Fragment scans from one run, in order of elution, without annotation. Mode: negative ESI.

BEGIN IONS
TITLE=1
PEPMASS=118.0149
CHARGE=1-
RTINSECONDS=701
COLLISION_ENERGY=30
66.0086 999
118.0151 755
END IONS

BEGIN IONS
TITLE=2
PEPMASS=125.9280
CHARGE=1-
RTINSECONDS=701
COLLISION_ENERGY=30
65.0514 7
96.9584 8
98.8869 7
121.0101 7
125.9281 999
END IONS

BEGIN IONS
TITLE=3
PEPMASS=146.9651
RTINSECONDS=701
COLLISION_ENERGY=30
57.9745 46
61.9871 999
END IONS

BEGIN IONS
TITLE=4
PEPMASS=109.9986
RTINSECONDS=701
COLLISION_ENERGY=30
64.0053 12
65.9974 62
66.0085 9
67.0820 8
99.9249 93
109.9987 999
END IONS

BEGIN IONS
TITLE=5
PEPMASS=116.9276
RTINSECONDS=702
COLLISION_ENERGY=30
66.0085 999
90.0087 134
99.9247 235
100.9248 19
116.9276 938
END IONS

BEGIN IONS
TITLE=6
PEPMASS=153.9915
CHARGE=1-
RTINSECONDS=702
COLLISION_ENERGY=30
68.9945 12
85.0032 73
87.0574 11
87.9993 999
96.9591 13
103.9945 12
127.0253 70
153.9916 706
END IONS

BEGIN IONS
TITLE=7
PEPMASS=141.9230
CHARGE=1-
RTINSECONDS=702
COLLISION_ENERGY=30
99.9248 999
100.9249 68
109.9330 212
141.9231 67
END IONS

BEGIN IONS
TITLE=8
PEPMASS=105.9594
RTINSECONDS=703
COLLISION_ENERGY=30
65.0133 126
99.7175 11
105.9595 999
END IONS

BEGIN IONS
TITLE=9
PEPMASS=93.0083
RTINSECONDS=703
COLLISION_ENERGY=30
64.0054 10
65.0133 370
65.9973 999
93.0084 790
END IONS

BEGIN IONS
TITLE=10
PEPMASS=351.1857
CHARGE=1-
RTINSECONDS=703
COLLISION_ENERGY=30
72.9274 71
96.9591 999
165.1230 190
165.1777 89
232.0143 79
271.2312 133
273.8189 72
351.1857 637
END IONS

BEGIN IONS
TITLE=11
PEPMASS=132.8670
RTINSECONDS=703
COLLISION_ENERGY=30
61.9870 66
65.9972 271
68.9946 810
77.0133 240
90.0089 366
104.9236 48
106.0043 65
112.9849 253
115.0031 58
115.9198 737
132.8671 999
END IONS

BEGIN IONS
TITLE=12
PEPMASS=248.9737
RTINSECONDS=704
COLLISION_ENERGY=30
110.9126 43
165.1196 82
199.9818 60
248.9741 999
END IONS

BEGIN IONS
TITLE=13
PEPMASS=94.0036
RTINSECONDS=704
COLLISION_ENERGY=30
53.0798 32
65.0133 58
65.9972 168
66.0085 279
67.0004 52
79.9560 106
88.0257 35
94.0037 999
END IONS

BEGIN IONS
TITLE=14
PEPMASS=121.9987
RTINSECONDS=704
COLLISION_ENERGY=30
61.9872 999
64.0055 176
79.9562 229
94.9802 144
96.0193 950
121.9987 255
END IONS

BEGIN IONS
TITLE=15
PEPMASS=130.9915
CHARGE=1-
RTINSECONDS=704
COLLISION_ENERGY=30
61.9872 999
65.9973 57
77.0134 40
89.0135 17
99.9250 12
115.9200 15
130.9918 16
END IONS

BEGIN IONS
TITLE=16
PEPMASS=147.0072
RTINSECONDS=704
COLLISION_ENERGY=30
57.9745 54
61.9871 999
94.0038 12
END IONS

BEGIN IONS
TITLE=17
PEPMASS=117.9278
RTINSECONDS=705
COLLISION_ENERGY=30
66.0085 999
90.0088 12
100.9250 12
117.9280 69
END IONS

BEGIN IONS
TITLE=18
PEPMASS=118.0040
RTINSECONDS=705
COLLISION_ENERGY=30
66.0086 999
100.9251 11
118.0040 188
END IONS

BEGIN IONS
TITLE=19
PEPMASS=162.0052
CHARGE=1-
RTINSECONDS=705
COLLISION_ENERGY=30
61.9872 67
66.0086 668
115.9198 660
116.9202 71
118.0151 999
118.9916 56
119.0186 25
END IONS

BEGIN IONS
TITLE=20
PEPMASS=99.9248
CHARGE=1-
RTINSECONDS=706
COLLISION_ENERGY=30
98.9484 10
99.9248 999
END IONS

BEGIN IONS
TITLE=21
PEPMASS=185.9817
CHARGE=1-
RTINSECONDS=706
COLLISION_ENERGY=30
59.9867 35
66.0084 163
83.8868 46
90.0087 999
91.0122 54
99.1374 40
118.0151 247
119.9354 42
165.1143 73
END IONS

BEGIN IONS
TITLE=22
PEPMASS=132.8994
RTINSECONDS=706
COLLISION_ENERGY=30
65.9972 48
68.9946 509
77.0136 35
90.0086 196
103.8999 29
106.0037 36
112.9847 191
115.9199 497
132.8995 999
END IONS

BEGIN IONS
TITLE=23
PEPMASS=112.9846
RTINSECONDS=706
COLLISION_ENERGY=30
68.9946 999
95.9515 12
112.9845 34
END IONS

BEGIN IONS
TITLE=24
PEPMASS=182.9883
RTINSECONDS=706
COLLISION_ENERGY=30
68.9945 594
112.9847 999
END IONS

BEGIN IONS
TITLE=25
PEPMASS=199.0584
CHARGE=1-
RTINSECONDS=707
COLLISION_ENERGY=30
57.9743 56
61.9871 999
63.0746 17
65.9971 25
75.0461 21
118.0039 88
156.9992 25
165.1087 32
169.0222 23
END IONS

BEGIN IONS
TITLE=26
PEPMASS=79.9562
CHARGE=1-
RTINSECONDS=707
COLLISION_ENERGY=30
79.9562 999
END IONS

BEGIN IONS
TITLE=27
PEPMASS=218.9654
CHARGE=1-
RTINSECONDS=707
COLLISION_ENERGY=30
61.9551 77
68.9945 181
73.9855 67
102.0060 87
112.9846 999
128.1606 87
154.1466 88
165.0952 74
165.1101 128
182.9882 120
END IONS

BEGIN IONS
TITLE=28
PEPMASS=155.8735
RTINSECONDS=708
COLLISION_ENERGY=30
57.9745 999
66.0086 23
77.0055 123
80.9640 291
85.0033 196
93.0005 96
96.9590 27
99.8783 25
108.9899 54
113.9254 180
123.9334 24
155.8738 662
END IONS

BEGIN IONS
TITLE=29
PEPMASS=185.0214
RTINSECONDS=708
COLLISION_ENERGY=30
51.0633 13
66.0083 65
68.9943 15
88.9653 13
90.0087 999
91.0120 16
118.0151 67
157.0270 19
185.0217 180
END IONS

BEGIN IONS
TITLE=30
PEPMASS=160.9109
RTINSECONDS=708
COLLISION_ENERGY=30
61.9870 18
66.0085 556
90.0087 172
115.9199 999
116.9201 147
116.9274 38
117.9176 123
118.0150 770
123.9013 20
125.8987 61
134.0467 29
160.9109 413
END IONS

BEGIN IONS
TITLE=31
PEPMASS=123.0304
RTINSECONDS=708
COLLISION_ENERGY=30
51.9536 74
57.9746 71
64.0053 70
65.9973 379
69.9998 65
72.9235 73
79.9562 313
96.0192 999
END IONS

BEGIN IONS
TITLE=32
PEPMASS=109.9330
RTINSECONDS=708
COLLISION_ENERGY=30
64.9698 135
65.9973 602
66.0085 277
68.9004 139
99.9246 999
END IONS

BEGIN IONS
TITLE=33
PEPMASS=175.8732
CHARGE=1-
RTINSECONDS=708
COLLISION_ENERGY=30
79.9562 53
94.0038 26
95.9158 999
131.0232 14
165.1163 19
END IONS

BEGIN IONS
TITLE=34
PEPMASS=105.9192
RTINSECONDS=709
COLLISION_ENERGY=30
61.9870 18
63.0647 19
65.0132 156
86.9475 22
88.0324 25
105.9192 999
END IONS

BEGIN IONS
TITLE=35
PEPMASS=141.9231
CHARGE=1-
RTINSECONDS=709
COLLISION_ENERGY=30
99.9248 999
100.9248 56
109.9330 157
141.9231 64
END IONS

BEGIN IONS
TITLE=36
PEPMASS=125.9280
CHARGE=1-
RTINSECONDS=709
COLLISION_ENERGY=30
54.0323 6
67.0435 6
110.1392 7
125.9281 999
END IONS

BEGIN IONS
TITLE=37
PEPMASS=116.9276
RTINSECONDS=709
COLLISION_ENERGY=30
66.0085 300
90.0087 47
99.9248 249
100.9249 22
116.9276 999
END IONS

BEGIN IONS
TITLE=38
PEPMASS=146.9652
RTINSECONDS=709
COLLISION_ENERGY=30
57.9744 67
61.9871 999
END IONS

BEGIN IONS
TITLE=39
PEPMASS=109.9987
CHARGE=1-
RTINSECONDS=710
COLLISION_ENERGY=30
65.9972 20
66.0085 19
68.0934 8
87.0199 10
99.9249 79
109.9987 999
END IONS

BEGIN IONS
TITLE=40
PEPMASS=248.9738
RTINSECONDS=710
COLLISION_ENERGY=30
50.9297 44
165.1257 88
243.0388 50
243.8236 50
246.0448 49
248.9742 999
END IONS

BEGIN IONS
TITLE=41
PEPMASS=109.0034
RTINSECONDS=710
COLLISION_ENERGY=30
65.0134 311
65.9974 216
81.9923 398
99.9249 391
109.0035 999
END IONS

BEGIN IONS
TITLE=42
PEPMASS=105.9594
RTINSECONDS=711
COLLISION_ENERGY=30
61.9871 19
65.0133 108
103.8692 15
105.9595 999
END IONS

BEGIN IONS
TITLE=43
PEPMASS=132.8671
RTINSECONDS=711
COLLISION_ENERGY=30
65.9973 84
68.9946 748
77.0133 76
90.0086 183
91.0291 39
106.0040 56
112.9849 212
115.0028 40
115.9199 887
132.8672 999
END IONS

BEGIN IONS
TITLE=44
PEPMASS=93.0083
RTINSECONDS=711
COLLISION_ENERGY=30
65.0133 278
65.8545 10
65.9973 999
93.0084 565
END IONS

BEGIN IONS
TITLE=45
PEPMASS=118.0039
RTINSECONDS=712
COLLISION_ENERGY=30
66.0086 999
100.9254 45
118.0041 180
END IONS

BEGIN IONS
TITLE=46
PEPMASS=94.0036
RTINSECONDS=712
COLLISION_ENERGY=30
65.9972 98
66.0084 571
67.0005 127
79.9563 74
94.0037 999
END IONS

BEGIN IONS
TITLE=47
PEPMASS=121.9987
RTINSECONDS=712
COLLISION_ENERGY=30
61.9871 892
64.0054 111
79.9559 127
90.0088 107
96.0194 999
109.9769 162
END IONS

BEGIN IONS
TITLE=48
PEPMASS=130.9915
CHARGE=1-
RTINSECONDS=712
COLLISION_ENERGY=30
56.9897 10
61.9871 999
65.9973 54
77.0134 16
99.9249 17
115.9197 55
130.9916 12
END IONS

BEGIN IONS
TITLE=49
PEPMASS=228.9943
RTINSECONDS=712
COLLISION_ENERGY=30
60.0047 114
68.9945 222
73.0010 134
112.9847 999
165.1235 278
205.9021 139
208.0135 160
END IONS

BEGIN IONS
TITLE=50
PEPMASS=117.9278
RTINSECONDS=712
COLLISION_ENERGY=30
66.0085 999
90.0085 19
100.9249 40
117.9277 177
END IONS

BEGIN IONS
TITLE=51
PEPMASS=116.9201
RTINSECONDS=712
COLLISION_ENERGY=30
66.0086 665
90.0089 156
99.9248 999
100.9249 115
END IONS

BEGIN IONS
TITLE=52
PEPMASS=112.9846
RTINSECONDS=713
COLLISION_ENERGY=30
68.9946 999
95.9513 15
112.9847 31
END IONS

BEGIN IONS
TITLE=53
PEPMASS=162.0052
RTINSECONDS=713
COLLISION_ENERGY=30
61.9871 84
66.0086 530
99.9248 11
115.9199 999
116.9198 79
118.0151 764
118.9917 65
119.0187 11
125.8987 12
END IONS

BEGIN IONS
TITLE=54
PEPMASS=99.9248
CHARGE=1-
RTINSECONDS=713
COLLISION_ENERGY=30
98.9481 13
99.9248 999
END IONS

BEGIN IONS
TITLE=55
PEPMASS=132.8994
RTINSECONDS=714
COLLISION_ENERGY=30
65.9975 32
68.9945 629
90.0087 115
106.0035 25
112.9846 205
115.0027 39
115.9199 562
131.1284 24
132.8995 999
END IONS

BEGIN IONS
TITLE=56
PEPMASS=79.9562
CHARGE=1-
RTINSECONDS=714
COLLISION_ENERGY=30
79.9562 999
END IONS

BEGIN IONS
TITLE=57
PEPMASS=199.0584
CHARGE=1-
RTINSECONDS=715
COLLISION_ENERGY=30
57.9743 48
61.9871 999
99.0260 17
118.0043 26
157.7985 19
165.1205 41
END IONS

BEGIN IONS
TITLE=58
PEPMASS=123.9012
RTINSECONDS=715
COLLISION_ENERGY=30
65.9973 131
70.9566 51
79.9563 107
94.9798 88
96.0192 398
96.9590 391
123.9013 999
END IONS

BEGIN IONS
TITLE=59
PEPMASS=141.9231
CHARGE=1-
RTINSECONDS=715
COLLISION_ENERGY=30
99.9248 999
100.9250 59
109.9331 143
141.9232 54
END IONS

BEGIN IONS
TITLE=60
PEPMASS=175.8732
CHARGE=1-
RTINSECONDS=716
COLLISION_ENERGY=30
79.9563 31
95.9157 999
96.9152 12
165.1282 11
END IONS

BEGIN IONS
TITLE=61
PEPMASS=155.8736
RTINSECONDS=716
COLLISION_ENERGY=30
57.9745 999
66.0085 51
77.0056 194
79.9562 31
80.9641 288
85.0033 264
86.0242 32
93.0005 32
102.9869 23
108.9899 60
113.9255 166
145.9711 25
155.8736 755
END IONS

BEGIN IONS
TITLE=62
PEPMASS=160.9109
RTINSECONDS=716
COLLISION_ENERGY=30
61.9872 17
65.0134 11
66.0086 342
90.0087 136
115.9198 999
116.9201 183
116.9279 51
117.9180 186
118.0151 501
118.0662 14
123.9012 24
125.8988 90
134.0464 23
160.9111 578
END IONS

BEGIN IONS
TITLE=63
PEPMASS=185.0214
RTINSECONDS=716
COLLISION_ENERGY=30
55.0141 20
66.0083 30
90.0087 999
96.1228 22
130.1074 24
158.0110 34
165.1011 33
165.1256 54
185.0220 169
END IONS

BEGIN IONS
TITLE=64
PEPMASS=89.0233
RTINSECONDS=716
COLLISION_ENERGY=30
54.9877 47
85.0116 48
85.0171 58
86.9713 68
89.0233 999
END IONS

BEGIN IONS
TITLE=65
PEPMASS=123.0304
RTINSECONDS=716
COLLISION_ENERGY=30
64.0055 71
65.9973 95
72.0836 56
79.9563 235
96.0194 999
117.9736 52
END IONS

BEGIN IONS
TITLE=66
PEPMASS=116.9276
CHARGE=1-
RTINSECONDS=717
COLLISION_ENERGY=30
66.0086 194
90.0086 24
99.9248 247
100.9249 23
116.9277 999
END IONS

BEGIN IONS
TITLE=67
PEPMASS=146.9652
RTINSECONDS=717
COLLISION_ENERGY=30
57.9744 62
61.9871 999
END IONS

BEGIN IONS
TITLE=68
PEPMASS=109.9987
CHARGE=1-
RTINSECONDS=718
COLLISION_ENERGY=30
65.9971 15
66.0085 30
73.9971 11
86.9877 14
99.9248 63
109.9987 999
END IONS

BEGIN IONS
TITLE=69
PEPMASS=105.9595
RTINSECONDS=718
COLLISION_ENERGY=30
65.0132 67
105.9595 999
END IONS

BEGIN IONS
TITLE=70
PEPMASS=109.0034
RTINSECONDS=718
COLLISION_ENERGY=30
65.0131 303
66.0085 433
81.9925 468
99.9246 252
109.0035 999
END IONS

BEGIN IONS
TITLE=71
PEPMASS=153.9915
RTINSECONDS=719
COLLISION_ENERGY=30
59.0801 19
66.0086 37
85.0033 272
87.9993 999
90.9992 22
96.9590 48
103.9943 34
127.0254 384
153.9916 638
END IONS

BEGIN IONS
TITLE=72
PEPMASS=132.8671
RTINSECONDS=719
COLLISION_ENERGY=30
65.9974 63
68.9946 999
87.9557 31
90.0087 68
104.8990 30
106.0407 45
112.9846 326
115.0027 40
115.9199 719
132.8671 891
END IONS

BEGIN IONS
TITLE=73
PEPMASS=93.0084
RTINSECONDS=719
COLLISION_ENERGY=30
50.2924 15
65.0134 306
65.9973 999
93.0084 505
END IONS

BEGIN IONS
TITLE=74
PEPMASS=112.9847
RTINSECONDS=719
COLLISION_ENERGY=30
68.9946 999
95.9514 16
112.9850 23
END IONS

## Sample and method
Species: Homo sapiens
Instrument: Thermo Q Exactive Orbitrap
Method: negative mode, reversed phase
Time: 24 h
Material: cultured cells
Strain: 5637 bladder cancer cell line
Sample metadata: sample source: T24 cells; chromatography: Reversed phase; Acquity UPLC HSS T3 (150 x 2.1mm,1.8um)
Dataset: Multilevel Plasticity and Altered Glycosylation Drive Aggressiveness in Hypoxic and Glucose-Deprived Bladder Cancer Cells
